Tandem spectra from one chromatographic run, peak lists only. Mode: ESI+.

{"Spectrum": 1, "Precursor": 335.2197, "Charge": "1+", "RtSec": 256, "ions": [[62.9016, 6], [86.0818, 6], [95.0856, 7], [145.1009, 7], [149.9201, 6], [335.2192, 100]]}

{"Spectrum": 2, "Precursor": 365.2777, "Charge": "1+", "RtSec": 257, "ions": [[65.0270, 20], [126.0526, 92], [240.2320, 75], [241.2360, 11], [262.2140, 40], [263.2181, 5], [307.2718, 100], [308.2744, 15], [365.2778, 7]]}

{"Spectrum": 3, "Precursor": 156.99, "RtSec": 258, "ions": [[74.9380, 30], [78.9975, 8], [92.9484, 10], [97.0079, 24], [106.9921, 52], [113.9638, 4], [115.9642, 100], [125.0025, 81], [133.9745, 21]]}

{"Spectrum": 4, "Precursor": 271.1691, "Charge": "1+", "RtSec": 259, "ions": [[55.0548, 6], [57.0340, 5], [81.0703, 8], [93.0701, 6], [95.0858, 7], [107.0856, 8], [109.1014, 8], [119.0857, 8], [121.1011, 6], [131.0855, 5], [135.0806, 6], [135.1170, 5], [145.1008, 7], [159.0802, 100], [160.0837, 8], [161.1321, 5], [173.0966, 7], [175.1476, 6], [185.0961, 12], [201.1636, 5], [211.1116, 5], [271.1688, 60]]}

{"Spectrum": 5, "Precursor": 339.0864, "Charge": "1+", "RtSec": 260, "ions": [[57.0342, 32], [197.0596, 6], [225.0544, 10], [227.0700, 18], [253.0493, 14], [283.0598, 100], [284.0632, 13], [309.0399, 4]]}

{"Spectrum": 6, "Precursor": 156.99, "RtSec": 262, "ions": [[74.9380, 29], [78.9975, 7], [92.9484, 11], [97.0079, 22], [106.9922, 47], [115.9642, 100], [125.0025, 74], [133.9745, 25]]}

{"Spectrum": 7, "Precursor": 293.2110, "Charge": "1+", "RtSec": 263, "ions": [[55.0549, 47], [57.0705, 36], [67.0548, 43], [79.0547, 48], [81.0703, 47], [85.0653, 31], [91.0545, 29], [93.0702, 43], [95.0494, 100], [95.0858, 47], [97.1013, 34], [105.0702, 33], [107.0492, 53], [107.0857, 60], [109.1013, 38], [119.0857, 40], [121.1014, 36], [125.0962, 35], [137.0960, 62], [147.1166, 30], [149.0960, 89], [163.1116, 29]]}

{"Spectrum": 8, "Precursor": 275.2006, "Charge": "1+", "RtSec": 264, "ions": [[55.0549, 31], [67.0548, 28], [79.0547, 40], [81.0703, 41], [91.0546, 45], [93.0703, 37], [95.0859, 27], [105.0701, 70], [107.0493, 39], [107.0857, 35], [109.1014, 26], [119.0856, 60], [121.1013, 27], [131.0857, 27], [133.1010, 69], [145.1010, 35], [147.1166, 70], [149.0958, 44], [159.1167, 28], [161.1322, 28], [173.1324, 35], [275.2001, 100]]}

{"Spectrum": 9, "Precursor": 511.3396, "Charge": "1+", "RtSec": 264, "ions": [[63.8920, 10], [111.0053, 1], [467.3547, 4], [493.3281, 29], [494.3350, 7], [511.3400, 100]]}

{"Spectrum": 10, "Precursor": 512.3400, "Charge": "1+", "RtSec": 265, "ions": [[467.3514, 7], [493.3291, 59], [494.3327, 38], [495.3372, 3], [512.3431, 100]]}

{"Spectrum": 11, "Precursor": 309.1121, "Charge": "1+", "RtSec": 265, "ions": [[135.0440, 7], [147.0440, 20], [149.0232, 40], [159.0804, 27], [187.0752, 7], [223.0756, 11], [223.1111, 10], [233.0958, 9], [251.0702, 6], [251.1064, 60], [252.1094, 7], [261.0915, 6], [268.0728, 100], [269.0756, 12], [279.1011, 36], [280.1051, 5], [281.0805, 71], [281.1167, 55], [282.0837, 10], [282.1194, 7], [294.0885, 17], [309.1117, 42]]}

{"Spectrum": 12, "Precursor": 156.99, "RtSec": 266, "ions": [[74.9381, 28], [78.9975, 8], [92.9484, 11], [97.0079, 20], [106.9922, 45], [110.0714, 4], [115.9642, 100], [125.0026, 74], [133.9746, 22]]}

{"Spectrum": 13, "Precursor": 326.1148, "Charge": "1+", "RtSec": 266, "ions": [[64.0827, 13], [211.0755, 6], [239.0699, 18], [241.0857, 63], [242.0895, 6], [269.0806, 100], [270.0833, 12], [297.0757, 23]]}

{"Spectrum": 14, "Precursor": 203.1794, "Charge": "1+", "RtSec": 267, "ions": [[57.0705, 6], [69.0705, 16], [81.0702, 21], [84.9601, 25], [91.0544, 7], [93.0703, 12], [95.0858, 44], [105.0701, 53], [107.0856, 19], [109.1013, 43], [119.0855, 61], [121.1011, 21], [123.1169, 10], [133.1012, 52], [145.1005, 8], [147.1166, 84], [148.1203, 7], [161.1321, 31], [175.1116, 14], [175.1480, 11], [180.9836, 9], [203.1791, 100]]}

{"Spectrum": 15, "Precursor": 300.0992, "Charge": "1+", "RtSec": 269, "ions": [[133.0286, 8], [137.0231, 6], [137.0595, 5], [147.0439, 74], [149.0597, 15], [150.0674, 5], [151.0385, 9], [162.0673, 16], [163.0387, 26], [163.0746, 6], [164.0834, 8], [176.0468, 12], [177.0546, 26], [227.0695, 6], [255.0644, 12], [257.0806, 78], [258.0827, 8], [269.0807, 7], [283.0960, 13], [285.0754, 100], [286.0791, 12], [300.0985, 31]]}

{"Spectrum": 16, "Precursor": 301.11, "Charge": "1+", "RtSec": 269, "ions": [[107.0492, 4], [119.0492, 5], [137.0236, 8], [137.0595, 6], [147.0439, 100], [148.0466, 6], [149.0596, 11], [151.0390, 8], [162.0675, 5], [163.0386, 12], [163.0752, 7], [164.0830, 10], [176.0467, 5], [177.0544, 35], [255.0647, 5], [257.0806, 29], [258.0843, 10], [283.0960, 5], [285.0754, 37], [286.0791, 14]]}

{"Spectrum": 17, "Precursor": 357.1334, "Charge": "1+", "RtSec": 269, "ions": [[57.0342, 37], [147.0439, 96], [148.0472, 8], [149.0233, 21], [149.0593, 7], [151.0753, 100], [177.0544, 27], [179.0701, 32], [207.1016, 61], [225.0911, 8], [253.0844, 17], [255.1020, 8], [283.0967, 14], [301.1063, 13]]}

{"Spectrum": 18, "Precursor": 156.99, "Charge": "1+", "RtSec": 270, "ions": [[74.9381, 30], [78.9975, 9], [92.9484, 10], [97.0079, 22], [106.9922, 44], [115.9642, 100], [125.0025, 74], [133.9746, 24]]}

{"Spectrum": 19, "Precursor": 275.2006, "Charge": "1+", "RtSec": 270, "ions": [[67.0547, 26], [71.0861, 36], [79.0547, 23], [81.0703, 29], [91.0546, 33], [93.0703, 36], [95.0859, 37], [99.0808, 24], [105.0700, 45], [107.0492, 34], [107.0856, 21], [119.0856, 59], [131.0856, 24], [133.1011, 55], [145.1009, 25], [147.1166, 46], [151.1118, 61], [159.1167, 43], [161.0963, 36], [163.1115, 21], [257.1896, 39], [275.2004, 100]]}

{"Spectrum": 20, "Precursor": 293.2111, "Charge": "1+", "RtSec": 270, "ions": [[55.0549, 22], [67.0549, 32], [69.0704, 31], [71.0861, 77], [79.0547, 28], [81.0703, 34], [83.0860, 26], [91.0545, 26], [93.0702, 46], [95.0495, 40], [95.0859, 37], [99.0808, 36], [105.0703, 24], [107.0493, 46], [107.0855, 27], [131.0855, 18], [133.1011, 26], [151.1116, 100], [159.1169, 19], [161.0960, 33], [163.1115, 44], [177.1272, 46]]}

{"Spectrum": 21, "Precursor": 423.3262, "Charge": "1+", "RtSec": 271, "ions": [[81.0704, 29], [95.0859, 68], [105.0702, 60], [107.0858, 33], [109.1014, 56], [119.0857, 52], [121.1012, 43], [133.1011, 33], [135.1168, 33], [145.1011, 51], [147.1167, 28], [149.1325, 25], [159.1167, 92], [161.1324, 33], [163.1482, 22], [173.1324, 61], [175.1480, 47], [187.1481, 100], [189.1638, 34], [191.1794, 24], [201.1634, 19], [215.1796, 19]]}

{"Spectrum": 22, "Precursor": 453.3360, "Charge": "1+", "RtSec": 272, "ions": [[63.8974, 40], [81.0704, 39], [95.0859, 72], [105.0701, 38], [107.0857, 91], [109.1015, 65], [119.0855, 60], [121.1013, 71], [133.1011, 63], [135.1168, 48], [145.1010, 55], [147.1167, 43], [149.1324, 31], [159.1167, 67], [161.1322, 47], [173.1322, 50], [175.1480, 43], [187.1476, 61], [189.1637, 92], [201.1637, 100], [213.1632, 49], [215.1791, 41]]}

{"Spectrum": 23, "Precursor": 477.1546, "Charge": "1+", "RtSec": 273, "ions": [[137.0229, 12], [137.0592, 9], [163.0390, 19], [183.0439, 14], [191.0338, 69], [215.0703, 17], [225.0539, 13], [227.0697, 12], [237.0537, 9], [239.0701, 12], [255.0653, 18], [267.0651, 20], [271.0608, 16], [281.0448, 39], [282.0508, 23], [283.0598, 50], [284.0653, 12], [285.0761, 20], [295.0592, 13], [298.0476, 15], [313.0706, 100], [314.0743, 14]]}

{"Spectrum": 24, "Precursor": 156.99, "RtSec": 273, "ions": [[74.9380, 30], [78.9975, 7], [92.9484, 10], [97.0079, 20], [106.9921, 44], [115.9642, 100], [125.0025, 67], [133.9745, 23]]}

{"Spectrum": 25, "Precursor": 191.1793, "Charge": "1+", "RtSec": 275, "ions": [[55.0549, 15], [61.0114, 11], [63.9351, 25], [69.0705, 36], [81.0704, 20], [83.0859, 29], [93.0702, 24], [95.0858, 64], [97.1014, 25], [105.0699, 7], [105.9633, 13], [107.0858, 57], [109.1013, 48], [121.1013, 100], [122.1045, 7], [123.1168, 9], [135.0803, 8], [135.1168, 96], [149.1321, 22], [150.9509, 8], [163.0281, 7], [191.1792, 94]]}

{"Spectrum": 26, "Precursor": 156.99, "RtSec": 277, "ions": [[74.9380, 29], [78.9975, 7], [92.9484, 11], [97.0079, 20], [106.9921, 45], [115.9642, 100], [125.0025, 70], [133.9745, 25]]}

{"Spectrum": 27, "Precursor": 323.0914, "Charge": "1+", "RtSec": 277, "ions": [[55.0186, 9], [149.0232, 68], [201.0546, 19], [219.0803, 12], [237.0546, 12], [237.0906, 25], [247.0750, 26], [254.0569, 17], [265.0854, 44], [267.0648, 70], [267.1008, 17], [275.0701, 12], [277.0857, 15], [282.0522, 23], [291.0650, 11], [293.0802, 31], [295.0601, 66], [296.0636, 9], [305.0804, 100], [306.0839, 16], [308.0675, 14], [323.0910, 17]]}

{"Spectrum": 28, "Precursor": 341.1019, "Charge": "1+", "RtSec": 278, "ions": [[59.0498, 11], [149.0232, 8], [197.0595, 14], [225.0545, 29], [227.0700, 36], [253.0494, 21], [254.0553, 5], [255.0652, 6], [267.0651, 6], [283.0599, 100], [284.0631, 15], [293.0796, 4], [295.0603, 12], [305.0804, 12], [323.0923, 7]]}

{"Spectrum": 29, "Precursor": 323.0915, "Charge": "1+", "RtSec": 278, "ions": [[149.0233, 79], [201.0545, 19], [219.0805, 16], [237.0905, 25], [247.0750, 29], [248.0789, 13], [254.0574, 24], [265.0856, 51], [266.0892, 19], [267.0651, 84], [267.1002, 14], [268.0684, 34], [277.0854, 15], [282.0523, 41], [293.0804, 28], [294.0844, 14], [295.0602, 70], [296.0635, 32], [305.0805, 100], [306.0837, 53], [308.0674, 15], [323.0911, 17]]}

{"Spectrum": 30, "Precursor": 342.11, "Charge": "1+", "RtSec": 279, "ions": [[59.0498, 10], [149.0233, 8], [161.0235, 4], [197.0596, 16], [198.0637, 4], [225.0545, 30], [226.0578, 7], [227.0703, 41], [228.0733, 12], [240.2314, 7], [253.0494, 23], [254.0536, 8], [255.0640, 6], [267.0648, 8], [283.0599, 100], [284.0632, 33], [295.0597, 12], [305.0802, 11], [306.0845, 5], [323.0927, 7]]}

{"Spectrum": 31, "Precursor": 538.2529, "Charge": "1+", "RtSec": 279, "ions": [[86.0968, 28], [138.0523, 12], [150.0525, 7], [164.0699, 8], [232.0942, 13], [235.1414, 34], [248.1285, 4], [249.1575, 7], [261.1207, 13], [263.1371, 5], [276.1445, 37], [277.1479, 4], [288.1230, 8], [298.1054, 9], [367.1994, 7], [383.1918, 8], [411.1886, 82], [412.1923, 14], [538.2521, 100]]}

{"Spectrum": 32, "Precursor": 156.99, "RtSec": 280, "ions": [[74.9381, 31], [78.9975, 7], [92.9485, 11], [97.0079, 18], [106.9922, 41], [115.9642, 100], [125.0026, 64], [133.9746, 23]]}

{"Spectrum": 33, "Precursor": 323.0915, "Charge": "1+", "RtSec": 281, "ions": [[55.0185, 6], [149.0233, 20], [201.0539, 7], [219.0805, 12], [237.0904, 8], [247.0751, 16], [249.0905, 12], [254.0581, 7], [265.0860, 18], [267.0650, 23], [267.1008, 7], [275.0692, 5], [277.0857, 100], [278.0887, 11], [282.0524, 6], [293.0812, 13], [294.0879, 11], [295.0597, 23], [295.0945, 11], [305.0806, 63], [306.0837, 9], [323.0912, 7]]}

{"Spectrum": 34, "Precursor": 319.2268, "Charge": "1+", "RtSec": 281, "ions": [[55.0549, 36], [83.0860, 71], [95.0859, 35], [107.0856, 16], [109.1013, 100], [121.1012, 21], [127.1119, 44], [133.1009, 17], [135.1169, 25], [159.1169, 16], [161.1325, 53], [173.1323, 16], [185.1330, 18], [189.1273, 15], [199.1484, 13], [205.1221, 13], [231.1383, 37], [245.1537, 17], [255.2106, 60], [273.2210, 26], [301.2158, 44], [319.2247, 19]]}

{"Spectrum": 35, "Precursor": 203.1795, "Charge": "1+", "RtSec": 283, "ions": [[67.0548, 4], [69.0703, 5], [81.0703, 25], [84.9601, 10], [91.0544, 3], [93.0702, 11], [95.0858, 67], [96.0891, 4], [105.0701, 20], [107.0858, 25], [109.1014, 39], [110.1048, 3], [119.0856, 21], [121.1013, 19], [123.1169, 16], [133.1010, 22], [135.1163, 3], [147.1167, 47], [148.1196, 5], [161.1325, 18], [175.1478, 10], [203.1793, 100]]}

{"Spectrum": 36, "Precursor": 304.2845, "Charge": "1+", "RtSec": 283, "ions": [[56.0501, 12], [57.0706, 10], [58.0658, 13], [71.0860, 7], [74.0605, 23], [88.0761, 12], [118.0863, 9], [122.0812, 23], [256.2631, 100], [257.2667, 13], [286.2742, 6], [304.2843, 79]]}

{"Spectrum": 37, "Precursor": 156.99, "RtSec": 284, "ions": [[74.9380, 29], [78.9975, 6], [92.9483, 10], [97.0079, 15], [106.9921, 34], [115.9641, 100], [125.0025, 54], [133.9745, 23]]}

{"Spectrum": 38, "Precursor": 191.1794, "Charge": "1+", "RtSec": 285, "ions": [[55.0548, 13], [57.0704, 7], [61.0112, 11], [69.0705, 30], [81.0703, 22], [83.0859, 28], [93.0702, 23], [95.0859, 70], [97.1014, 29], [105.0700, 8], [105.9632, 15], [107.0857, 57], [109.1013, 40], [121.1012, 100], [123.1168, 10], [135.0806, 7], [135.1167, 100], [136.1200, 11], [149.1324, 17], [150.9510, 8], [163.0279, 8], [191.1792, 80]]}

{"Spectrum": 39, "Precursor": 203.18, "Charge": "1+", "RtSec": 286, "ions": [[69.0703, 9], [81.0703, 25], [84.9601, 24], [91.0545, 4], [93.0701, 10], [95.0858, 63], [105.0701, 27], [107.0857, 33], [109.1013, 39], [119.0856, 31], [121.1012, 19], [123.1172, 12], [133.1012, 32], [135.1167, 4], [145.1007, 5], [147.1167, 62], [160.1205, 8], [161.1324, 25], [162.9731, 5], [175.1478, 12], [180.9846, 6], [203.1794, 100]]}

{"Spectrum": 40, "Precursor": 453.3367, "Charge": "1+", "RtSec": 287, "ions": [[69.0704, 32], [81.0704, 47], [95.0858, 100], [105.0701, 28], [107.0858, 75], [109.1015, 71], [119.0859, 50], [121.1013, 67], [133.1010, 61], [135.1168, 54], [145.1010, 41], [147.1171, 40], [149.1325, 30], [159.1169, 53], [161.1324, 98], [173.1324, 42], [175.1481, 48], [185.1323, 31], [187.1480, 38], [189.1639, 38], [201.1636, 49], [213.1639, 30]]}

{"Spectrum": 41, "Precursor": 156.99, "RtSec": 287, "ions": [[74.9381, 31], [78.9975, 5], [92.9485, 10], [97.0079, 15], [106.9922, 32], [115.9642, 100], [125.0026, 49], [133.9746, 23]]}

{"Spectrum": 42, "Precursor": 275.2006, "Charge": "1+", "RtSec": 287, "ions": [[55.0548, 20], [67.0549, 25], [69.0703, 22], [79.0546, 22], [81.0704, 36], [83.0858, 13], [91.0545, 49], [93.0701, 21], [95.0860, 30], [105.0701, 91], [107.0859, 31], [109.1013, 14], [119.0855, 81], [121.1010, 21], [131.0851, 31], [133.1011, 100], [145.1009, 28], [147.1167, 63], [159.1167, 23], [161.1321, 23], [173.1324, 16], [275.2005, 80]]}

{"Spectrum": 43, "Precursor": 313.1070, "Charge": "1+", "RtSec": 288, "ions": [[81.0703, 17], [91.0546, 13], [93.0700, 6], [95.0857, 17], [103.0545, 56], [105.0699, 14], [131.0491, 100], [133.1009, 12], [135.0437, 56], [135.0804, 22], [137.0596, 27], [148.0518, 65], [149.0589, 10], [161.0594, 28], [163.0751, 62], [165.0543, 17], [176.0467, 57], [179.0700, 12], [191.0700, 14], [195.0803, 16], [218.8693, 19], [223.0752, 17]]}

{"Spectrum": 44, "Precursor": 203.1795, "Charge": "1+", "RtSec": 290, "ions": [[55.0548, 4], [67.0548, 7], [69.0705, 9], [81.0704, 25], [83.0860, 5], [84.9601, 12], [91.0545, 5], [93.0703, 12], [95.0859, 58], [105.0702, 22], [107.0858, 31], [109.1014, 40], [119.0857, 28], [121.1014, 21], [123.1169, 9], [133.1012, 31], [135.1167, 5], [147.1167, 60], [161.1324, 23], [175.1482, 10], [180.9843, 5], [203.1794, 100]]}

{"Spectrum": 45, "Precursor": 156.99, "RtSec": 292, "ions": [[74.9381, 32], [78.9975, 6], [92.9485, 11], [97.0079, 17], [106.9922, 38], [115.9642, 100], [125.0026, 57], [133.9746, 23]]}

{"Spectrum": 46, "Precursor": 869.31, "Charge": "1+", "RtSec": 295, "ions": [[95.0494, 4], [105.0337, 39], [132.0807, 11], [160.0752, 11], [178.0860, 100], [179.0897, 15], [188.0707, 7], [206.0810, 63], [207.0848, 11]]}

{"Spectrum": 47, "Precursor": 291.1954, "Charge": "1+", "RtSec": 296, "ions": [[57.0705, 10], [67.0548, 12], [71.0861, 100], [79.0548, 9], [81.0704, 13], [85.0652, 9], [91.0546, 9], [93.0704, 12], [95.0495, 23], [95.0858, 23], [99.0807, 73], [105.0703, 10], [107.0492, 17], [107.0859, 14], [141.0909, 10], [151.1116, 25], [175.1114, 18], [177.0908, 18], [179.1064, 12], [193.1222, 33], [245.1897, 19], [291.1944, 22]]}

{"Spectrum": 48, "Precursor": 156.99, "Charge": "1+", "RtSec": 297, "ions": [[74.9380, 29], [78.9975, 5], [92.9484, 10], [97.0079, 16], [106.9922, 33], [115.9642, 100], [125.0026, 53], [133.9746, 23]]}

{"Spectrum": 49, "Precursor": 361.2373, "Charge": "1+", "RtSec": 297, "ions": [[81.0704, 73], [93.0702, 60], [95.0859, 37], [105.0701, 19], [107.0860, 21], [109.1012, 18], [119.0855, 38], [121.0650, 19], [121.1013, 100], [133.1013, 17], [135.1169, 18], [157.1011, 25], [159.0804, 33], [159.1170, 18], [171.1167, 26], [173.1326, 17], [185.1329, 23], [189.1275, 19], [209.1329, 33], [241.1949, 17], [265.1949, 16], [283.2055, 21]]}

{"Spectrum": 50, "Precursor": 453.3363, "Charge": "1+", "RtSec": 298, "ions": [[69.0704, 36], [81.0704, 45], [93.0703, 41], [95.0858, 100], [105.0702, 35], [107.0857, 73], [109.1013, 90], [119.0856, 79], [121.1013, 97], [123.1167, 48], [133.1011, 70], [135.1169, 64], [145.1011, 37], [147.1168, 43], [149.1325, 41], [159.1170, 48], [161.1323, 50], [173.1324, 41], [175.1481, 35], [187.1478, 48], [189.1635, 36], [201.1628, 47]]}

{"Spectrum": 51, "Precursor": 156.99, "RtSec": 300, "ions": [[74.9380, 30], [78.9975, 5], [92.9484, 10], [97.0079, 13], [106.9922, 29], [115.9642, 100], [125.0025, 46], [133.9746, 24]]}

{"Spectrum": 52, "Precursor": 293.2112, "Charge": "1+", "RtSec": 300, "ions": [[55.0550, 17], [57.0706, 16], [67.0548, 25], [69.0705, 16], [71.0860, 20], [81.0702, 33], [93.0702, 28], [95.0495, 94], [95.0859, 54], [107.0857, 25], [109.1013, 22], [119.0857, 25], [121.1011, 20], [123.0807, 21], [133.1010, 24], [137.0961, 33], [145.1010, 18], [149.0955, 24], [151.1116, 100], [155.1065, 33], [163.1115, 36], [293.2104, 98]]}

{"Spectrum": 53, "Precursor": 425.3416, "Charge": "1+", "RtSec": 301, "ions": [[69.0703, 35], [81.0704, 56], [85.0652, 56], [93.0704, 28], [95.0858, 100], [107.0858, 70], [109.1014, 82], [119.0858, 38], [121.1011, 58], [123.1171, 46], [133.1013, 42], [135.1167, 50], [137.1324, 34], [147.1167, 35], [149.1324, 44], [159.1167, 32], [161.1325, 37], [163.1481, 43], [175.1478, 36], [187.1476, 33], [201.1639, 44], [203.1803, 30]]}

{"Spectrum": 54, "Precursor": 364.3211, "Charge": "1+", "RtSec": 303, "ions": [[88.0760, 8], [91.0546, 100], [92.0580, 5], [102.0916, 6], [118.0862, 6], [242.2476, 12], [256.2632, 56], [257.2666, 6], [272.2581, 36], [364.3206, 30]]}

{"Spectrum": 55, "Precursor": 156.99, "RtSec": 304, "ions": [[74.9381, 28], [78.9975, 5], [92.9485, 11], [97.0079, 15], [106.9922, 28], [115.9642, 100], [125.0026, 45], [133.9746, 25]]}

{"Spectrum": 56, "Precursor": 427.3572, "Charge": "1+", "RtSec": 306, "ions": [[69.0704, 8], [81.0704, 26], [93.0701, 15], [95.0859, 36], [107.0494, 41], [107.0858, 10], [109.1013, 22], [119.0858, 9], [121.0649, 100], [121.1009, 12], [122.0681, 9], [123.1170, 15], [133.1012, 7], [135.1168, 15], [137.1323, 31], [147.1167, 8], [149.1324, 9], [161.1325, 8], [173.1324, 9], [199.0750, 11], [213.0909, 7], [319.1319, 19]]}

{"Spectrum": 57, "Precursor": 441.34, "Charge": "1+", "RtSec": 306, "ions": [[81.0702, 57], [95.0858, 100], [105.0701, 38], [107.0857, 62], [109.1013, 64], [119.0858, 53], [121.1012, 61], [123.1169, 38], [133.1010, 47], [135.1168, 56], [137.1324, 47], [145.1011, 37], [147.1167, 54], [149.1325, 39], [159.1167, 44], [161.1324, 69], [173.1321, 48], [175.1479, 38], [185.1322, 29], [187.1478, 44], [189.1637, 28], [201.1634, 38]]}

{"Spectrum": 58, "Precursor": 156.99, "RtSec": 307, "ions": [[74.9380, 32], [78.9975, 5], [92.9484, 11], [97.0079, 12], [106.9922, 27], [115.9642, 100], [125.0026, 42], [133.9746, 25]]}

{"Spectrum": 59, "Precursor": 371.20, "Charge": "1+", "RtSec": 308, "ions": [[57.0706, 6], [63.9034, 20], [81.0703, 5], [95.0858, 5], [109.1015, 6], [221.1145, 6], [268.2631, 100], [269.2650, 8], [294.2426, 11], [335.2184, 13]]}

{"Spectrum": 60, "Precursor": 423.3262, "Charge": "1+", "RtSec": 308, "ions": [[63.9379, 32], [81.0703, 21], [95.0859, 42], [107.0857, 32], [109.1014, 32], [119.0856, 36], [121.1012, 35], [123.1171, 19], [133.1012, 28], [135.1171, 19], [147.1170, 24], [149.1329, 17], [159.1163, 22], [161.1322, 25], [173.1324, 18], [175.1481, 24], [185.1324, 17], [187.1480, 100], [189.1638, 23], [201.1634, 31], [203.1786, 21], [249.1843, 19]]}

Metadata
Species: Euphorbiaceae
Instrument: Q-Exactive Plus
Study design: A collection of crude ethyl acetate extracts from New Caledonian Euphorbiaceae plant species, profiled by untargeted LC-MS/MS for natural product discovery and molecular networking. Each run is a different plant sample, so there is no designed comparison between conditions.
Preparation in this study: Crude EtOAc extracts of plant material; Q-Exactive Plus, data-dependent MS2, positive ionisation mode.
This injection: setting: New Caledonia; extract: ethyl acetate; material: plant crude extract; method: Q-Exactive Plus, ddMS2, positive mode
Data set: New Caledonian Euphorbiaceae part1
